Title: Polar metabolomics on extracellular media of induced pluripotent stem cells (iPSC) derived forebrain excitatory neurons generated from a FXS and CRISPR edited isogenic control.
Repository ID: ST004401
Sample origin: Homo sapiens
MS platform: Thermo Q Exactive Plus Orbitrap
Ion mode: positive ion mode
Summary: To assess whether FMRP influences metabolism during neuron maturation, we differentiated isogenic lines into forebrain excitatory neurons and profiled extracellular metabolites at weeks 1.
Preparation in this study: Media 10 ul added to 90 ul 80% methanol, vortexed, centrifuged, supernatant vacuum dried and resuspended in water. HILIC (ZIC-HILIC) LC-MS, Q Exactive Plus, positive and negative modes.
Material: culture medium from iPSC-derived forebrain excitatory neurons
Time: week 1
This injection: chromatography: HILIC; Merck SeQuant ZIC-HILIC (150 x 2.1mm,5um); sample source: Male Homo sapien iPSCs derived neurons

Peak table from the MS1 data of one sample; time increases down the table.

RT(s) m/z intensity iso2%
477 314.138 5.8e4 -
477 151.075 5.2e4 -
477 162.109 5.1e4 -
477 277.070 4.7e4 -
478 230.045 4.2e5 -
478 214.067 4.0e5 -
478 222.116 2.9e5 -
478 396.129 2.9e5 -
478 161.092 2.9e5 -
478 214.012 2.1e5 -
478 206.991 1.9e5 -
478 139.988 1.9e5 -
478 391.101 1.9e5 -
478 414.101 1.9e5 -
478 142.047 1.8e5 -
478 195.121 1.5e5 -
478 103.052 1.4e5 -
478 176.092 1.4e5 -
478 283.075 1.3e5 -
478 77.071 1.2e5 -
478 85.029 9.9e4 -
478 219.134 9.4e4 -
478 253.012 9.4e4 -
478 76.040 9.2e4 -
478 245.056 8.3e4 -
478 418.097 7.5e4 -
478 416.096 7.3e4 -
478 141.983 5.8e4 -
478 180.032 4.1e4 -
480 261.088 4.7e5 -
480 130.123 2.9e5 -
480 190.107 2.6e5 -
480 212.084 2.1e5 -
480 212.103 1.7e5 -
480 198.080 1.7e5 -
480 279.170 1.6e5 -
480 317.025 1.5e5 -
480 180.062 1.5e5 -
480 154.086 1.5e5 -
480 295.043 1.3e5 -
480 235.180 1.3e5 -
480 470.143 1.2e5 -
480 124.041 1.1e5 -
480 272.999 9.4e4 -
480 167.089 9.0e4 -
480 244.098 8.2e4 -
480 571.107 7.9e4 -
480 175.119 7.6e4 -
480 170.092 7.4e4 -
480 167.118 7.0e4 -
480 472.178 6.7e4 -
480 217.170 6.6e4 -
480 418.111 5.3e4 -
480 180.003 4.9e4 -
480 543.161 4.4e4 -
480 403.134 4.2e4 -
480 207.029 3.8e4 -
481 156.068 2.3e5 -
481 202.107 1.8e5 -
481 251.054 1.5e5 -
481 120.051 1.4e5 -
481 173.041 1.2e5 -
481 189.018 1.2e5 -
481 223.075 8.9e4 -
481 353.122 7.5e4 -
481 74.064 7.0e4 -
481 318.097 7.0e4 -
481 239.048 6.9e4 -
481 102.045 6.5e4 -
481 275.103 6.2e4 -
481 502.276 5.9e4 -
481 172.985 4.4e4 -
481 215.102 4.3e4 -
483 375.117 2.3e5 -
483 319.093 1.6e5 -
483 392.151 9.5e4 -
483 226.118 6.4e4 -
483 277.139 5.0e4 -
484 156.082 4.7e5 -
484 132.060 2.1e5 -
484 228.086 2.0e5 -
484 118.082 9.6e4 -
484 414.133 8.6e4 -
484 144.993 7.4e4 -
484 146.060 7.1e4 -
484 314.084 7.1e4 -
484 194.129 5.2e4 -
485 156.070 4.8e5 -
485 445.164 4.2e5 -
485 111.069 2.3e5 -
485 156.095 2.0e5 -
485 156.056 1.7e5 -
485 287.028 1.6e5 -
485 222.112 1.0e5 -
485 156.102 1.0e5 -
485 405.199 8.1e4 -
485 110.082 7.4e4 -
485 154.048 6.8e4 -
485 530.088 6.1e4 -
485 286.071 5.4e4 -
485 109.102 5.3e4 -
485 355.032 5.2e4 -
485 110.063 4.7e4 -
487 190.051 2.0e5 -
487 110.060 1.7e5 -
487 156.059 1.6e5 -
487 252.048 1.5e5 -
487 165.102 1.2e5 -
487 126.091 1.1e5 -
487 204.066 1.0e5 -
487 206.025 1.0e5 -
487 154.051 9.0e4 -
487 128.107 7.8e4 -
487 112.051 6.1e4 -
487 140.986 6.0e4 -
487 199.108 5.8e4 -
487 118.075 5.3e4 -
488 184.097 2.5e5 -
488 109.076 2.0e5 -
488 319.133 1.6e5 -
488 182.085 1.6e5 -
488 194.033 1.2e5 -
488 198.076 1.2e5 -
488 257.147 1.1e5 -
488 296.066 1.1e5 -
488 184.060 1.0e5 -
488 353.036 1.0e5 -
488 340.111 9.1e4 -
488 331.054 8.6e4 -
488 169.072 8.4e4 -
488 156.097 8.2e4 -
488 160.097 8.0e4 -
488 164.070 7.5e4 -
488 236.081 6.8e4 -
488 343.054 6.2e4 -
488 289.024 5.2e4 -
490 100.112 3.4e5 -
490 111.069 2.9e5 -
490 390.044 2.4e5 -
490 178.071 2.0e5 -
490 133.074 1.5e5 -
490 411.128 1.1e5 -
490 169.134 1.0e5 -
490 136.048 8.7e4 -
490 131.082 8.1e4 -
490 155.154 7.2e4 -
490 89.108 7.1e4 -
490 210.076 7.1e4 -
490 240.142 7.0e4 -
490 138.091 7.0e4 -
490 168.065 6.8e4 -
490 230.102 6.0e4 -
490 151.076 5.1e4 -
491 115.088 1.6e5 -
491 94.062 1.4e5 -
491 600.135 1.4e5 -
491 301.044 9.4e4 -
491 82.014 6.8e4 -
491 140.002 5.7e4 -
491 405.021 5.5e4 -
491 137.107 5.3e4 -
491 491.180 4.9e4 -
493 138.103 4.3e5 -
493 110.060 2.7e5 -
493 391.043 2.4e5 -
493 110.075 1.7e5 -
493 211.029 1.6e5 -
493 198.087 1.6e5 -
493 154.098 1.4e5 -
493 111.044 1.3e5 -
493 184.079 1.0e5 -
493 566.099 9.3e4 -
493 179.056 9.2e4 -
493 110.066 9.2e4 -
493 194.077 6.6e4 -
493 602.132 5.8e4 -
493 200.066 5.6e4 -
494 70.066 4.7e5 -
494 114.066 4.0e5 -
494 216.066 2.9e5 -
494 200.041 2.6e5 -
494 369.061 2.3e5 -
494 110.068 1.9e5 -
494 119.086 1.0e5 -
494 254.020 9.2e4 -
494 197.129 9.0e4 -
494 170.096 8.4e4 -
494 165.051 8.0e4 -
494 155.082 7.8e4 -
494 236.081 5.7e4 -
494 129.055 5.4e4 -
494 235.075 4.9e4 -
494 216.123 4.9e4 -
496 331.111 4.0e5 -
496 182.092 2.2e5 -
496 253.023 2.2e5 -
496 162.103 1.5e5 -
496 148.087 1.2e5 -
496 137.082 9.6e4 -
496 121.076 9.0e4 -
